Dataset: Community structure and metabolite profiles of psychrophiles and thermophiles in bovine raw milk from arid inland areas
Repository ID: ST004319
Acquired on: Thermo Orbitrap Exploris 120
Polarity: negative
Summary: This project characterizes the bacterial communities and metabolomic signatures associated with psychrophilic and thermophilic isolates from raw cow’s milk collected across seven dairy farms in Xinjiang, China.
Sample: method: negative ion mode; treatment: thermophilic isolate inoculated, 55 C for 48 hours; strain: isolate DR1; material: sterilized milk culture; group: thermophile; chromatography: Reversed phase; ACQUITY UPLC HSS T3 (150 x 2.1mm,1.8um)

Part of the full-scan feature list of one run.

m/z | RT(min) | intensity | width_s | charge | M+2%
101.025 | 0.38 | 1.4e5 | 3 | - | -
233.925 | 0.39 | 1.6e4 | 24 | - | -
315.022 | 0.39 | 1.5e4 | 32 | - | -
506.817 | 0.40 | 2.0e4 | 19 | - | -
447.849 | 0.40 | 1.5e4 | 30 | - | -
336.900 | 0.41 | 3.1e4 | 29 | - | -
392.914 | 0.42 | 1.6e4 | 12 | - | -
200.953 | 0.42 | 1.9e4 | 26 | - | -
209.935 | 0.43 | 2.6e4 | 23 | - | -
491.343 | 0.44 | 1.6e5 | 2 | 1 | 14
273.892 | 0.44 | 1.4e5 | 29 | - | -
460.958 | 0.44 | 1.5e4 | 16 | - | -
114.935 | 0.45 | 1.5e5 | 4 | - | -
395.915 | 0.45 | 1.8e4 | 5 | - | -
132.924 | 0.46 | 3.6e4 | 23 | - | -
194.888 | 0.46 | 1.9e4 | 2 | - | -
194.925 | 0.48 | 2.1e4 | 5 | - | -
276.933 | 0.49 | 2.2e4 | 23 | - | -
101.025 | 0.50 | 1.4e5 | 4 | - | -
198.955 | 0.50 | 4.1e4 | 14 | - | -
330.999 | 0.50 | 3.6e4 | 33 | - | -
214.950 | 0.50 | 2.1e4 | 3 | - | -
116.934 | 0.50 | 2.1e4 | 9 | - | -
286.913 | 0.51 | 6.3e4 | 27 | - | -
210.901 | 0.51 | 1.5e4 | 6 | - | -
194.925 | 0.51 | 1.8e4 | 7 | - | -
208.935 | 0.53 | 2.1e5 | 31 | - | -
303.005 | 0.55 | 1.8e4 | 16 | - | -
129.056 | 0.56 | 1.4e5 | 10 | - | -
288.910 | 0.56 | 2.8e4 | 25 | - | -
111.020 | 0.56 | 6.6e4 | 4 | - | -
301.000 | 0.57 | 2.4e4 | 24 | - | -
255.881 | 0.57 | 3.4e4 | 23 | - | -
394.913 | 0.57 | 2.5e4 | 30 | - | -
173.036 | 0.58 | 1.6e4 | 4 | - | -
111.046 | 0.59 | 2.3e4 | 3 | - | -
116.924 | 0.59 | 2.0e4 | 2 | - | -
349.008 | 0.59 | 1.5e4 | 2 | - | -
275.889 | 0.59 | 2.3e4 | 29 | - | -
471.892 | 0.61 | 1.6e4 | 16 | - | -
256.962 | 0.62 | 1.8e4 | 2 | - | -
286.987 | 0.63 | 1.6e4 | 7 | - | -
210.935 | 0.63 | 1.4e5 | 1 | - | -
372.809 | 0.63 | 1.3e5 | 1 | 1 | 14
217.854 | 0.63 | 9.6e4 | 1 | - | -
115.004 | 0.63 | 8.5e4 | 1 | - | -
310.856 | 0.63 | 4.7e4 | 1 | - | -
214.860 | 0.63 | 4.2e4 | 1 | - | -
376.858 | 0.63 | 4.0e4 | 1 | - | -
356.020 | 0.63 | 3.5e4 | 2 | - | -
394.869 | 0.63 | 3.1e4 | 1 | - | -
218.853 | 0.63 | 3.0e4 | 1 | - | -
315.895 | 0.63 | 2.8e4 | 4 | - | -
414.925 | 0.63 | 1.9e4 | 3 | - | -
412.924 | 0.63 | 1.6e4 | 23 | - | -
356.883 | 0.64 | 2.4e5 | 1 | - | -
354.882 | 0.64 | 1.8e5 | 1 | - | -
353.883 | 0.64 | 1.5e5 | 1 | - | -
350.884 | 0.64 | 1.4e5 | 1 | - | -
355.883 | 0.64 | 1.1e5 | 1 | - | -
228.945 | 0.64 | 1.1e5 | 1 | - | -
352.882 | 0.64 | 1.1e5 | 1 | - | -
358.885 | 0.64 | 9.9e4 | 1 | - | -
354.062 | 0.64 | 8.8e4 | 1 | - | -
312.857 | 0.64 | 8.2e4 | 1 | - | -
236.989 | 0.64 | 6.7e4 | 1 | - | -
292.837 | 0.64 | 6.5e4 | 1 | 1 | -
297.066 | 0.64 | 6.4e4 | 2 | - | -
111.009 | 0.64 | 6.1e4 | 2 | - | -
317.829 | 0.64 | 6.0e4 | 1 | - | -
306.858 | 0.64 | 4.8e4 | 1 | - | -
322.831 | 0.64 | 4.8e4 | 1 | - | -
309.857 | 0.64 | 4.3e4 | 1 | - | -
311.857 | 0.64 | 4.3e4 | 1 | - | -
308.856 | 0.64 | 3.4e4 | 1 | - | -
316.827 | 0.64 | 3.1e4 | 2 | - | -
184.955 | 0.64 | 3.0e4 | 1 | - | -
290.982 | 0.64 | 3.0e4 | 2 | - | -
226.919 | 0.64 | 2.5e4 | 3 | - | -
232.047 | 0.64 | 2.2e4 | 1 | - | -
180.913 | 0.64 | 2.1e4 | 4 | - | -
166.945 | 0.64 | 2.0e4 | 1 | - | -
252.916 | 0.64 | 2.1e5 | 5 | - | -
320.829 | 0.64 | 8.9e4 | 1 | - | -
318.828 | 0.64 | 6.0e4 | 1 | - | -
353.900 | 0.64 | 5.1e4 | 1 | - | -
314.830 | 0.64 | 4.5e4 | 1 | - | -
336.860 | 0.64 | 4.3e4 | 4 | - | -
319.829 | 0.64 | 3.8e4 | 1 | - | -
278.881 | 0.64 | 3.7e4 | 2 | - | -
152.987 | 0.64 | 2.8e4 | 4 | - | -
127.982 | 0.64 | 2.0e4 | 1 | - | -
171.972 | 0.64 | 1.7e4 | 1 | - | -
210.992 | 0.64 | 1.7e4 | 2 | - | -
197.886 | 0.65 | 2.2e5 | 4 | - | -
176.934 | 0.65 | 8.6e4 | 4 | - | -
314.878 | 0.65 | 8.0e4 | 4 | - | -
103.004 | 0.65 | 7.0e4 | 1 | - | -
175.937 | 0.65 | 6.9e4 | 4 | - | -
274.864 | 0.65 | 6.8e4 | 4 | - | -
